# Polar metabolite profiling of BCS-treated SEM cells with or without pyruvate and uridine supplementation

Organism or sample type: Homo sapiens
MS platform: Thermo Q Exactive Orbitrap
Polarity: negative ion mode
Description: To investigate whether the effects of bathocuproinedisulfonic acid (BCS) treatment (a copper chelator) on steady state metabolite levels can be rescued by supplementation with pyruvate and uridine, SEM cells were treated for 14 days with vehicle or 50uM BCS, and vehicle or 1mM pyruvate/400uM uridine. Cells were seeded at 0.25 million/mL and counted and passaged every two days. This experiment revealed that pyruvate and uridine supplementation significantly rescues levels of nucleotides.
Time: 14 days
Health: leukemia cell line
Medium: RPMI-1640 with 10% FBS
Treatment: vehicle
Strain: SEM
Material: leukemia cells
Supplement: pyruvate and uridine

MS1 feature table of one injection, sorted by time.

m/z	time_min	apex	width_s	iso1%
381.981	11.61	6.7e4	15	-
154.996	11.61	6.4e4	12	-
277.056	11.63	6.9e4	24	-
123.999	11.64	1.3e6	83	-
117.019	11.64	6.7e5	80	-
385.062	11.64	1.4e5	20	-
219.968	11.64	1.3e5	20	-
359.043	11.64	9.4e4	3	-
154.003	11.64	9.4e4	29	-
368.055	11.64	6.8e4	11	-
339.057	11.64	6.2e4	9	-
94.030	11.64	6.1e4	15	-
113.061	11.64	6.0e4	40	-
147.030	11.67	8.5e5	11	-
108.004	11.67	2.9e5	26	-
517.996	11.67	8.9e4	19	-
126.020	11.67	8.4e4	18	-
153.991	11.67	7.2e4	5	-
197.971	11.67	7.0e4	8	-
78.959	11.67	6.9e4	20	-
106.996	11.69	6.4e5	11	-
197.977	11.69	3.6e5	17	-
643.119	11.69	1.4e5	11	27
185.986	11.69	8.6e4	21	-
390.981	11.72	7.3e5	11	18
389.985	11.72	2.0e5	9	-
468.958	11.72	1.0e5	10	-
153.990	11.72	1.0e5	55	-
284.041	11.72	8.6e4	35	-
439.034	11.72	6.6e4	7	-
267.035	11.74	3.9e5	13	9
198.061	11.74	1.5e5	8	-
279.035	11.74	8.5e4	12	-
394.052	11.74	6.7e4	8	25
313.004	11.77	1.3e6	14	6
312.008	11.77	3.4e5	13	-
427.053	11.77	3.3e5	7	13
100.988	11.77	2.1e5	12	-
281.015	11.77	1.6e5	20	-
409.099	11.77	1.2e5	13	19
381.048	11.77	1.1e5	13	-
426.057	11.77	8.1e4	8	-
441.050	11.79	1.8e5	9	14
321.008	11.79	2.9e5	10	11
277.018	11.79	1.2e5	12	-
197.972	11.79	8.4e4	6	-
340.982	11.79	7.4e4	4	-
156.001	11.79	6.0e4	41	-
273.006	11.82	6.6e5	8	-
393.048	11.82	5.6e5	3	-
307.011	11.82	5.1e5	9	11
175.033	11.82	1.8e5	46	-
392.052	11.82	1.5e5	3	-
306.015	11.82	1.4e5	9	-
432.985	11.82	1.1e5	11	-
88.965	11.82	6.3e4	11	-
298.917	11.84	4.7e5	7	11
132.995	11.84	1.3e5	11	-
221.939	11.84	7.7e4	6	-
289.001	11.84	6.0e4	6	-
148.033	11.84	6.0e4	32	-
290.947	11.86	2.3e5	10	9
306.925	11.86	6.2e4	10	-
210.972	11.87	9.2e5	12	-
105.019	11.87	4.3e5	370	-
148.955	11.87	3.3e5	11	-
209.976	11.87	2.7e5	11	-
110.970	11.87	2.7e5	14	-
312.943	11.87	1.7e5	10	-
128.968	11.87	1.2e5	11	-
204.979	11.87	8.6e4	8	-
89.010	11.87	8.1e4	11	-
269.942	11.87	7.4e4	12	-
201.040	11.87	6.1e4	12	-
272.009	11.89	1.1e5	4	-
278.998	11.89	9.5e4	17	-
291.017	11.89	7.6e4	8	-
288.949	11.90	1.4e6	12	-
265.020	11.90	8.9e5	12	11
200.965	11.90	4.3e5	12	-
287.953	11.90	3.6e5	11	-
270.939	11.90	2.7e5	11	-
611.147	11.90	2.3e5	11	32
289.949	11.90	1.5e5	12	-
116.983	11.90	1.2e5	23	-
166.975	11.90	1.2e5	11	-
614.151	11.90	8.7e4	9	-
198.954	11.90	8.7e4	14	-
175.086	11.90	7.0e4	28	-
138.988	11.90	6.5e4	6	-
365.931	11.90	6.1e4	12	-
366.927	11.92	2.3e5	13	17
348.917	11.92	9.0e4	12	-
588.075	11.92	1.6e5	9	17
175.017	11.92	1.2e5	23	-
202.941	11.92	8.3e4	12	-
198.065	11.92	6.6e4	11	-
135.945	11.95	7.8e4	121	-
452.082	11.95	7.7e4	9	-
208.938	11.97	7.7e4	8	-
617.155	11.99	8.1e4	10	19
96.960	12.00	7.4e5	6	-
147.030	12.00	7.0e5	46	-
121.029	12.00	6.5e5	38	9
197.978	12.00	3.4e5	29	-
112.988	12.00	3.0e5	11	-
204.999	12.00	2.3e5	18	-
410.046	12.00	1.4e5	11	-
138.970	12.00	1.4e5	6	-
175.017	12.00	1.1e5	15	-
163.113	12.00	8.4e4	46	-
398.967	12.00	6.9e4	13	15
106.996	12.02	6.7e5	14	-
390.036	12.02	1.8e5	11	-
92.022	12.02	1.3e5	167	-
392.053	12.02	1.1e5	5	-
175.018	12.02	8.7e4	8	-
359.042	12.02	8.3e4	6	-
409.043	12.04	7.5e5	15	-
272.041	12.04	2.3e5	9	9
391.032	12.05	5.8e5	13	13
216.909	12.05	2.4e5	9	-
408.046	12.05	2.1e5	14	-
142.014	12.05	1.6e5	15	-
118.942	12.05	1.5e5	14	-
261.073	12.05	1.0e5	10	-
98.956	12.05	7.9e4	11	-
113.035	12.05	6.3e4	12	-
288.987	12.05	6.3e4	7	-
194.928	12.07	5.7e5	8	-
272.992	12.07	3.0e5	9	6
174.937	12.07	9.3e4	11	-
252.915	12.07	8.0e4	6	-
602.905	12.09	1.8e5	10	19
123.009	12.10	6.0e5	8	7
87.009	12.10	3.5e5	8	-
186.004	12.10	3.4e5	15	-
492.932	12.10	2.9e5	8	-
137.036	12.10	1.0e5	35	-
131.071	12.10	6.4e4	54	-
125.024	12.13	6.1e5	12	-
463.003	12.13	3.5e5	8	-
493.946	12.13	1.8e5	11	50
520.909	12.13	9.2e4	14	12
304.982	12.13	6.7e4	9	-
562.985	12.13	6.2e4	9	-
402.995	12.15	4.8e5	13	-
442.017	12.15	3.3e5	14	-
397.966	12.15	1.1e5	14	-
198.002	12.15	1.2e6	32	10
251.961	12.15	8.5e5	13	21
365.036	12.15	6.7e5	12	15
257.981	12.15	2.6e5	5	-
293.051	12.15	1.3e5	15	-
78.959	12.15	1.3e5	11	-
564.952	12.15	1.2e5	10	24
252.960	12.15	1.1e5	6	-
158.925	12.15	1.0e5	9	-
362.084	12.15	9.7e4	10	-
319.989	12.15	8.7e4	12	-
381.048	12.17	1.9e5	12	-
106.996	12.18	1.1e6	9	-
108.004	12.18	3.4e5	17	-
363.038	12.18	1.7e5	11	-
392.903	12.18	1.1e5	13	31
403.998	12.18	7.0e4	10	-
414.971	12.18	6.9e4	17	-
290.967	12.20	1.5e5	10	-
526.911	12.20	1.4e5	11	-
174.013	12.20	6.7e4	8	-
372.971	12.23	6.1e5	14	10
351.057	12.23	2.0e5	11	-
371.974	12.23	1.5e5	9	-
437.924	12.23	1.2e5	12	35
293.997	12.23	1.2e5	8	-
450.948	12.23	1.1e5	10	11
191.027	12.23	7.8e4	8	-
459.905	12.23	6.1e4	6	-
197.912	12.25	5.9e5	6	-
294.993	12.25	5.0e5	13	5
415.955	12.25	3.6e5	14	11
212.989	12.25	1.8e5	9	-
696.963	12.25	6.7e4	9	41
207.015	12.28	3.6e5	17	-
153.990	12.28	3.6e5	8	-
163.025	12.28	1.9e5	17	-
171.066	12.28	1.8e5	76	-
375.038	12.28	1.8e5	13	-
198.018	12.28	1.8e5	5	-
130.022	12.28	1.1e5	15	-
235.170	12.28	1.0e5	27	-
307.988	12.28	8.9e4	5	-
359.043	12.28	7.7e4	5	-
253.944	12.28	6.7e4	5	-
310.988	12.28	6.4e4	8	-
121.029	12.30	7.3e5	35	-
197.907	12.30	3.4e5	6	-
257.981	12.30	2.2e5	3	-
143.071	12.30	1.8e5	513	-
312.007	12.30	1.2e5	5	-
250.144	12.30	9.2e4	18	-
366.970	12.30	8.8e4	5	-
617.947	12.30	8.6e4	5	-
240.059	12.30	8.2e4	5	-
336.327	12.30	7.5e4	5	-
227.021	12.30	7.4e4	5	-
636.923	12.30	6.0e4	5	-
153.990	12.33	6.9e5	6	-
108.992	12.33	5.2e5	15	-
338.989	12.33	3.8e5	12	-
139.994	12.33	3.7e5	14	-
198.011	12.33	2.8e5	12	-
420.958	12.33	1.3e5	9	-
298.047	12.33	1.2e5	7	-
235.942	12.33	1.2e5	5	-
291.160	12.33	9.2e4	5	-
359.025	12.33	8.9e4	5	-
259.961	12.33	8.5e4	5	-
125.002	12.35	8.2e5	15	-
219.968	12.35	5.7e5	21	-
153.946	12.35	3.0e5	12	-
322.980	12.35	1.1e5	5	-
411.995	12.35	1.1e5	11	-
299.044	12.35	8.7e4	5	-
564.952	12.35	8.2e4	5	-
538.853	12.35	8.1e4	8	-
297.152	12.35	6.7e4	5	-
110.991	12.38	1.3e6	17	-
418.962	12.38	9.3e5	12	20
135.986	12.38	7.5e5	15	-
124.994	12.38	6.0e5	12	-
154.047	12.38	2.9e5	17	-
639.940	12.38	1.8e5	11	-
277.056	12.38	1.6e5	5	-
359.044	12.40	9.8e4	6	-
136.994	12.41	9.3e5	17	-
197.972	12.41	6.9e5	15	-
107.999	12.41	6.7e5	17	-
125.994	12.41	6.2e5	15	-
138.986	12.41	5.1e5	17	-
107.991	12.41	4.7e5	17	-
458.902	12.41	3.5e5	15	-
98.490	12.41	3.3e5	11	-
125.006	12.41	3.0e5	12	-
171.103	12.41	2.5e5	507	-
275.964	12.41	1.6e5	9	5
434.935	12.41	1.5e5	5	-
242.176	12.41	1.4e5	6	-
94.996	12.41	1.4e5	8	-
212.002	12.43	7.6e5	31	-
168.984	12.43	5.6e5	15	-
87.009	12.43	4.2e5	279	-
247.009	12.43	3.4e5	9	3
167.989	12.43	2.9e5	18	-
396.001	12.43	2.1e5	15	-
604.070	12.43	1.8e5	10	-
98.025	12.43	1.4e5	329	-
333.046	12.43	1.3e5	23	-
359.025	12.43	1.2e5	9	-
235.942	12.43	1.1e5	6	-
200.980	12.43	1.1e5	6	-
317.936	12.43	7.8e4	6	-
460.900	12.46	1.4e5	26	-
400.975	12.46	1.1e5	6	-
166.014	12.46	9.7e4	113	-
234.158	12.46	9.4e4	5	-
237.966	12.46	9.2e4	5	-
489.967	12.46	7.9e4	5	-
640.944	12.46	7.8e4	5	-
251.470	12.48	5.0e5	9	24
381.048	12.48	3.0e5	11	8
409.043	12.48	2.8e5	11	9
503.946	12.48	2.7e5	13	-
109.999	12.48	1.7e5	14	-
170.995	12.48	1.4e5	18	-
241.217	12.48	1.3e5	5	-
250.144	12.48	8.8e4	6	-
380.052	12.48	8.1e4	8	-
223.028	12.51	2.8e5	144	-
145.051	12.51	1.7e5	257	-
402.011	12.51	1.6e5	12	-
359.043	12.51	1.4e5	6	-
198.016	12.51	1.4e5	6	-
257.981	12.51	1.1e5	5	-
227.021	12.51	9.2e4	6	-
96.960	12.51	9.0e4	28	-
566.081	12.51	7.9e4	6	-
221.154	12.51	7.6e4	6	-
337.041	12.51	7.4e4	9	-
245.039	12.51	7.2e4	8	-
440.945	12.51	6.7e4	20	-
83.014	12.53	2.1e5	116	-
73.029	12.53	1.9e5	23	-
185.082	12.53	1.2e5	324	-
259.961	12.53	9.4e4	11	-
114.020	12.53	8.9e4	322	-
161.036	12.53	8.8e4	21	-
93.001	12.53	8.5e4	242	-
88.040	12.53	6.5e4	11	-
252.469	12.53	6.2e4	5	-
226.018	12.56	9.2e5	23	-
182.009	12.56	1.9e5	18	-
131.035	12.56	1.6e5	325	-
92.022	12.56	1.4e5	271	-
149.010	12.56	1.1e5	133	-
236.997	12.56	1.0e5	14	-
354.960	12.56	9.5e4	6	-
233.030	12.56	6.9e4	5	-
112.012	12.56	6.8e4	14	-
319.031	12.58	3.0e5	12	12
187.098	12.58	1.1e5	327	-
185.155	12.58	1.1e5	331	-
139.023	12.58	1.1e5	189	-
500.972	12.58	9.8e4	17	-
144.111	12.58	8.3e4	327	-
304.079	12.58	8.2e4	6	-
166.040	12.58	7.8e4	266	-
113.061	12.58	6.4e4	316	-
410.960	12.60	7.6e4	93	-
259.985	12.61	6.1e5	3	-
85.029	12.61	5.1e5	17	-
359.043	12.61	4.9e5	3	-
351.057	12.61	3.3e5	4	9
198.058	12.61	2.8e5	11	-
349.041	12.61	2.7e5	10	16
391.032	12.61	2.3e5	3	-
260.992	12.61	2.3e5	3	-
88.988	12.61	2.2e5	9	-
157.087	12.61	1.8e5	322	-
275.013	12.61	1.7e5	3	-
375.038	12.61	1.7e5	3	-
416.947	12.61	1.6e5	3	-
373.039	12.61	1.6e5	4	-
362.993	12.61	1.6e5	3	-
350.976	12.61	1.5e5	3	-
133.014	12.61	1.3e5	29	-
426.937	12.61	1.1e5	4	-
357.028	12.61	1.1e5	3	-
288.917	12.61	1.0e5	15	-
278.998	12.61	9.6e4	4	-
179.056	12.61	9.3e4	83	-
141.092	12.61	7.8e4	324	-
374.042	12.61	7.5e4	5	-
393.050	12.61	7.0e4	5	-
321.001	12.61	6.3e4	5	-
116.080	12.61	6.2e4	225	-
167.005	12.61	6.0e4	11	-
163.062	12.63	1.1e5	161	-
159.066	12.63	7.5e4	325	-
149.046	12.63	6.5e4	9	-
339.057	12.66	1.3e5	11	-
461.057	12.66	9.6e4	14	32
388.945	12.66	8.4e4	42	-
93.019	12.69	7.3e4	26	-
257.981	12.73	4.1e5	6	13
516.965	12.74	9.4e4	15	38
565.098	12.76	1.1e5	26	27
422.087	12.78	9.8e4	10	-
392.047	12.81	4.0e5	20	-
367.052	12.81	1.4e5	22	13
97.029	12.81	9.7e4	26	-
112.999	12.81	6.0e4	322	-
95.980	12.84	1.3e5	337	-
116.983	12.87	1.3e6	17	3
427.054	12.87	6.3e4	20	-
135.030	12.89	9.5e5	9	-
172.025	12.89	8.5e5	20	6
125.024	12.89	4.9e5	19	8
169.014	12.89	1.2e5	15	-
173.082	12.89	7.9e4	322	-
117.019	12.92	5.7e5	31	-
337.041	12.92	1.8e5	10	16
356.026	12.94	6.1e4	14	23
312.036	12.97	9.5e5	14	13
112.988	12.97	2.6e5	6	-
361.041	13.01	1.0e5	12	16
158.893	13.02	1.4e5	29	-
199.098	13.02	6.4e4	319	-
421.872	13.05	2.0e5	19	15
419.871	13.05	1.4e5	19	-
418.872	13.05	1.4e5	19	-
415.873	13.05	1.1e5	19	-
498.849	13.05	8.7e4	22	-
420.873	13.05	8.0e4	22	-
417.871	13.05	6.5e4	21	-
521.983	13.07	6.0e5	17	11
237.871	13.07	5.8e5	27	-
234.872	13.07	5.2e5	26	-
162.893	13.07	3.5e5	28	-
236.870	13.07	3.1e5	27	-
156.895	13.07	2.0e5	34	-
164.895	13.07	1.4e5	33	-
493.850	13.09	7.1e4	26	-
414.888	13.09	6.2e4	19	-
240.871	13.10	8.8e5	26	-
238.870	13.10	5.9e5	31	-
242.873	13.10	3.4e5	25	-
543.951	13.10	3.1e5	17	29
160.893	13.10	2.7e5	28	-
579.028	13.10	2.0e5	12	-
